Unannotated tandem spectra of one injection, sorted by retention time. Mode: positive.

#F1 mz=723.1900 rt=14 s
104.1070=219
243.0176=62
261.0286=86
279.0392=72
321.0512=108
381.0798=1000
382.0832=54
483.1043=164
485.3039=58

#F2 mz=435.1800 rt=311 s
62.9821=318
125.9359=295
126.9444=230
223.8460=61
261.1081=275
320.9878=67
435.1785=1000

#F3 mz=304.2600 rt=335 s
60.9358=35
67.0546=61
76.0729=40
81.0703=70
95.0857=49
104.1066=72
304.2637=1000

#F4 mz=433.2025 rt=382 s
136.9313=130
154.9417=367
172.9523=893
190.9628=283
192.9569=69
198.9681=42
210.9679=140
212.9833=43
228.9787=87
415.1922=150
433.2030=1000

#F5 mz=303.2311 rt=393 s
57.0705=103
67.0545=93
69.0704=76
71.0858=76
74.0871=56
81.0700=137
86.0966=60
91.0543=119
93.0702=60
95.0853=98
104.1071=110
105.0698=140
117.0696=70
119.0853=130
131.0858=130
133.1015=111
147.1170=123
161.1326=81
175.1478=83
201.1636=116
205.1232=68
303.2322=1000

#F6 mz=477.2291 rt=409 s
85.0285=36
136.9308=125
136.9996=35
154.9418=395
172.9523=833
190.9627=257
210.9682=460
228.9789=459
246.9896=46
341.2361=100
403.1925=48
459.2161=115
477.2292=1000

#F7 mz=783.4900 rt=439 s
319.1944=979
320.1975=62
337.2052=1000
338.2095=88
393.2316=464
394.2347=51
429.2096=113

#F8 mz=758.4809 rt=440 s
330.1647=153
331.1725=1000
332.1766=116
348.1763=45
374.1898=44
404.2020=302

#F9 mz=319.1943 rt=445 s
56.9653=109
83.0862=18
93.0698=23
219.9677=20
319.1946=1000

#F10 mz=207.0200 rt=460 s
115.9642=1000
116.9720=84
133.9748=376
148.0872=40
156.9910=47
165.1136=79
165.9913=61
184.0015=124

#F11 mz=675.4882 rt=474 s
251.0507=68
277.0941=64
319.1945=894
321.2087=430
337.2050=1000
339.2208=854
340.8071=66
395.2534=70
589.3073=66

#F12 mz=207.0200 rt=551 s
115.9641=1000
116.9720=59
133.9747=392
156.9907=46
165.1137=48
165.9913=65
184.0015=115

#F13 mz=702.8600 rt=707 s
59.0495=48
90.9767=513
158.9642=573
184.0736=45
226.9517=1000
294.9395=45
362.9258=118

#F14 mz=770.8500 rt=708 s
90.9766=371
158.9643=514
226.9516=1000
362.9278=180
387.9398=45
393.7213=43
430.9066=53
469.2208=42

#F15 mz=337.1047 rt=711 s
51.9405=71
81.0702=68
117.9598=72
131.1687=70
218.8691=356
272.8669=276
290.8768=346
308.9003=282
309.8991=81
337.1044=1000

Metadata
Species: Mus musculus
Instrument: Q Exactive
Study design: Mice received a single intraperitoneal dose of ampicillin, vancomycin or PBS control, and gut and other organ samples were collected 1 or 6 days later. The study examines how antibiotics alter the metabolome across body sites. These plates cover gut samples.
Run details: extract: methanol-water (1:1); material: stomach; method: reverse phase C18, positive ESI, Q Exactive
Study: ABX 3D Mouse Plates 1-16
